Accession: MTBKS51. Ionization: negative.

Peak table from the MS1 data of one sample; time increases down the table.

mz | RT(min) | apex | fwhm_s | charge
751.066 | 4.92 | 1.8e1 | 4 | -
706.107 | 4.92 | 1.6e1 | 3 | -
760.077 | 4.92 | 1.5e1 | 3 | -
271.044 | 4.93 | 1.9e1 | 4 | -
696.151 | 4.94 | 2.7e1 | 3 | -
779.063 | 4.94 | 1.3e1 | 8 | -
396.996 | 4.95 | 1.7e1 | 6 | -
724.133 | 4.95 | 1.3e1 | 5 | -
763.279 | 4.95 | 1.0e1 | 4 | -
430.977 | 4.95 | 6.1e0 | 5 | -
971.162 | 4.96 | 1.6e1 | 5 | -
115.920 | 4.96 | 1.4e1 | 12 | -
1125.049 | 4.96 | 2.4e1 | 8 | -
358.129 | 4.96 | 9.1e0 | 9 | -
663.132 | 4.96 | 8.1e0 | 5 | -
135.046 | 4.97 | 2.8e1 | 4 | -
802.009 | 4.97 | 1.7e1 | 4 | -
943.352 | 4.98 | 2.1e1 | 4 | -
349.000 | 4.98 | 2.1e1 | 5 | -
423.003 | 4.98 | 1.9e1 | 4 | -
353.094 | 4.98 | 1.3e1 | 5 | -
489.956 | 4.98 | 1.2e1 | 7 | -
143.952 | 4.99 | 3.4e1 | 6 | -
770.035 | 4.99 | 1.5e1 | 5 | -
859.013 | 4.99 | 1.1e1 | 4 | -
803.003 | 5.00 | 2.7e1 | 6 | -
615.208 | 5.00 | 1.8e1 | 5 | -
1096.087 | 5.00 | 1.8e1 | 4 | -
799.005 | 5.00 | 8.1e0 | 6 | -
666.128 | 5.01 | 1.3e1 | 4 | -
183.012 | 5.01 | 1.2e1 | 6 | -
317.053 | 5.01 | 8.1e0 | 6 | -
231.931 | 5.01 | 3.2e1 | 4 | -
402.123 | 5.01 | 1.3e1 | 4 | -
710.137 | 5.01 | 1.1e1 | 4 | -
100.932 | 5.01 | 6.1e0 | 4 | -
778.072 | 5.02 | 1.5e1 | 5 | -
725.096 | 5.02 | 6.1e0 | 4 | -
993.318 | 5.03 | 8.1e0 | 6 | -
537.327 | 5.04 | 7.8e0 | 4 | -
718.269 | 5.05 | 1.0e1 | 4 | -
956.335 | 5.06 | 1.3e1 | 5 | -
616.223 | 5.06 | 1.0e1 | 4 | -
699.125 | 5.07 | 1.0e1 | 4 | -
869.329 | 5.07 | 7.1e0 | 4 | -
178.979 | 5.07 | 9.8e0 | 6 | -
137.006 | 5.08 | 3.6e1 | 9 | -
183.019 | 5.08 | 1.5e1 | 8 | -
743.118 | 5.09 | 1.1e1 | 3 | -
993.318 | 5.09 | 8.1e0 | 6 | -
1007.260 | 5.09 | 4.1e0 | 4 | -
1251.468 | 5.10 | 8.1e0 | 4 | -
173.870 | 5.10 | 7.1e0 | 5 | -
506.125 | 5.10 | 7.1e0 | 4 | -
119.049 | 5.11 | 2.2e1 | 4 | -
115.925 | 5.11 | 1.2e1 | 5 | -
193.058 | 5.11 | 1.2e1 | 5 | -
527.146 | 5.11 | 6.1e0 | 3 | -
837.290 | 5.12 | 7.1e0 | 4 | -
367.181 | 5.12 | 3.4e1 | 4 | -
514.123 | 5.12 | 1.5e1 | 5 | -
610.094 | 5.13 | 1.8e1 | 4 | -
979.338 | 5.13 | 1.2e1 | 7 | -
739.225 | 5.13 | 1.1e1 | 4 | -
133.016 | 5.14 | 3.6e1 | 7 | -
656.101 | 5.14 | 2.9e1 | 4 | -
205.123 | 5.14 | 1.5e1 | 4 | -
415.193 | 5.14 | 1.5e1 | 2 | -
193.053 | 5.14 | 1.1e1 | 4 | -
471.201 | 5.15 | 1.2e1 | 7 | -
616.217 | 5.15 | 6.1e0 | 4 | -
123.908 | 5.15 | 4.1e0 | 3 | -
134.986 | 5.16 | 1.3e1 | 4 | -
117.932 | 5.16 | 7.1e0 | 6 | -
440.167 | 5.18 | 1.3e1 | 5 | -
162.981 | 5.18 | 1.3e1 | 6 | -
691.175 | 5.18 | 1.0e1 | 4 | -
535.309 | 5.18 | 9.4e0 | 4 | -
632.086 | 5.18 | 3.0e1 | 4 | -
729.229 | 5.19 | 1.4e1 | 4 | -
571.138 | 5.19 | 1.1e1 | 4 | -
587.087 | 5.19 | 8.0e0 | 4 | -
754.262 | 5.19 | 6.1e0 | 4 | -
633.082 | 5.22 | 1.3e1 | 5 | -
537.330 | 5.22 | 7.1e0 | 6 | -
1000.400 | 5.22 | 6.1e0 | 6 | -
855.354 | 5.22 | 5.1e0 | 6 | -
183.013 | 5.23 | 1.0e1 | 3 | -
102.949 | 5.23 | 2.1e1 | 27 | -
615.189 | 5.23 | 1.1e1 | 4 | -
811.279 | 5.23 | 8.1e0 | 4 | -
979.350 | 5.24 | 2.5e1 | 4 | -
401.123 | 5.24 | 1.1e1 | 3 | -
491.167 | 5.24 | 4.1e0 | 4 | -
101.022 | 5.24 | 3.1e0 | 3 | -
121.029 | 5.25 | 3.0e1 | 3 | -
731.222 | 5.27 | 2.2e1 | 3 | -
1034.290 | 5.27 | 5.1e0 | 4 | -
123.904 | 5.27 | 5.1e0 | 2 | -
385.150 | 5.28 | 3.6e1 | 3 | -
615.213 | 5.28 | 1.8e1 | 5 | -
761.256 | 5.29 | 1.4e1 | 3 | -
115.001 | 5.29 | 8.1e0 | 5 | -
494.076 | 5.30 | 4.1e0 | 6 | -
179.108 | 5.31 | 1.4e1 | 4 | -
115.918 | 5.31 | 1.1e1 | 5 | -
856.328 | 5.31 | 1.1e1 | 4 | -
911.284 | 5.31 | 8.1e0 | 4 | -
998.332 | 5.31 | 5.1e0 | 4 | -
403.113 | 5.32 | 1.2e1 | 5 | -
825.301 | 5.32 | 8.1e0 | 3 | -
673.228 | 5.32 | 7.0e0 | 6 | -
760.261 | 5.33 | 1.5e1 | 5 | -
100.930 | 5.33 | 9.1e0 | 6 | -
875.244 | 5.34 | 2.3e1 | 3 | -
162.985 | 5.34 | 1.5e1 | 9 | -
902.276 | 5.34 | 5.1e0 | 4 | -
236.109 | 5.34 | 6.0e0 | 4 | -
440.166 | 5.35 | 1.9e1 | 4 | -
732.044 | 5.35 | 7.1e0 | 4 | -
821.340 | 5.36 | 2.0e1 | 2 | -
578.151 | 5.37 | 1.0e1 | 4 | -
752.222 | 5.37 | 5.1e0 | 3 | -
758.231 | 5.38 | 2.0e1 | 6 | -
112.987 | 5.38 | 9.1e0 | 7 | -
173.874 | 5.38 | 7.1e0 | 3 | -
675.231 | 5.39 | 1.8e1 | 5 | -
117.925 | 5.39 | 8.1e0 | 3 | -
1019.280 | 5.39 | 4.1e0 | 3 | -
470.142 | 5.39 | 4.1e0 | 5 | -
838.322 | 5.40 | 1.7e1 | 4 | -
659.261 | 5.40 | 7.4e0 | 5 | -
484.068 | 5.41 | 2.3e1 | 5 | -
599.077 | 5.41 | 1.1e1 | 5 | -
135.118 | 5.41 | 7.1e0 | 7 | -
179.105 | 5.42 | 2.6e1 | 7 | -
852.286 | 5.42 | 5.1e0 | 6 | -
853.007 | 5.43 | 1.2e1 | 4 | -
173.870 | 5.43 | 8.1e0 | 5 | -
840.357 | 5.43 | 3.0e0 | 4 | -
133.015 | 5.44 | 1.5e1 | 4 | -
409.183 | 5.44 | 1.4e1 | 5 | -
112.992 | 5.44 | 6.1e0 | 4 | -
401.105 | 5.44 | 5.1e0 | 3 | -
692.106 | 5.45 | 2.1e1 | 5 | -
681.379 | 5.45 | 2.0e1 | 5 | -
134.991 | 5.45 | 1.3e1 | 4 | -
901.266 | 5.45 | 1.2e1 | 5 | -
733.044 | 5.45 | 9.4e0 | 3 | -
839.312 | 5.45 | 8.1e0 | 3 | -
657.095 | 5.45 | 7.6e0 | 5 | -
223.064 | 5.45 | 3.7e1 | 5 | -
737.102 | 5.45 | 3.2e1 | 5 | -
103.917 | 5.46 | 1.1e1 | 3 | -
875.250 | 5.47 | 1.4e1 | 5 | -
115.919 | 5.47 | 1.2e1 | 8 | -
983.387 | 5.47 | 7.1e0 | 4 | -
718.087 | 5.48 | 5.1e0 | 4 | -
679.124 | 5.49 | 1.3e1 | 5 | -
117.930 | 5.49 | 1.0e1 | 5 | -
762.007 | 5.49 | 6.1e0 | 5 | -
956.321 | 5.50 | 5.1e0 | 5 | -
745.260 | 5.51 | 1.9e1 | 4 | -
543.177 | 5.52 | 1.3e1 | 5 | -
578.166 | 5.52 | 7.1e0 | 7 | -
501.161 | 5.53 | 3.4e1 | 3 | -
577.152 | 5.53 | 1.6e1 | 5 | -
837.324 | 5.54 | 1.4e1 | 7 | -
115.921 | 5.54 | 1.2e1 | 4 | -
101.940 | 5.54 | 7.1e0 | 9 | -
112.983 | 5.54 | 6.1e0 | 4 | -
122.061 | 5.55 | 1.3e1 | 3 | -
133.013 | 5.55 | 1.2e1 | 5 | -
145.932 | 5.55 | 1.2e1 | 3 | -
146.934 | 5.55 | 8.9e0 | 3 | -
754.182 | 5.56 | 5.1e0 | 4 | -
257.135 | 5.56 | 2.4e1 | 5 | -
118.989 | 5.56 | 8.5e0 | 6 | -
759.247 | 5.57 | 2.2e1 | 12 | -
750.286 | 5.57 | 5.1e0 | 5 | -
577.163 | 5.58 | 2.9e1 | 3 | -
761.217 | 5.58 | 9.1e0 | 5 | -
134.870 | 5.60 | 7.1e0 | 5 | -
115.921 | 5.63 | 1.7e1 | 6 | -
206.971 | 5.64 | 1.8e1 | 9 | -
678.151 | 5.64 | 1.5e1 | 4 | -
217.863 | 5.64 | 5.1e0 | 7 | -
123.901 | 5.64 | 4.1e0 | 7 | -
207.099 | 5.65 | 9.7e0 | 5 | -
907.269 | 5.65 | 6.1e0 | 8 | -
181.122 | 5.66 | 1.9e1 | 6 | -
133.010 | 5.66 | 9.1e0 | 4 | -
577.321 | 5.66 | 6.1e0 | 3 | -
100.933 | 5.67 | 1.1e1 | 7 | -
753.209 | 5.67 | 1.6e1 | 3 | -
723.378 | 5.68 | 1.0e1 | 6 | -
767.371 | 5.68 | 7.1e0 | 6 | -
486.088 | 5.69 | 1.5e1 | 7 | -
679.153 | 5.69 | 9.1e0 | 3 | -
419.122 | 5.69 | 6.1e0 | 4 | -
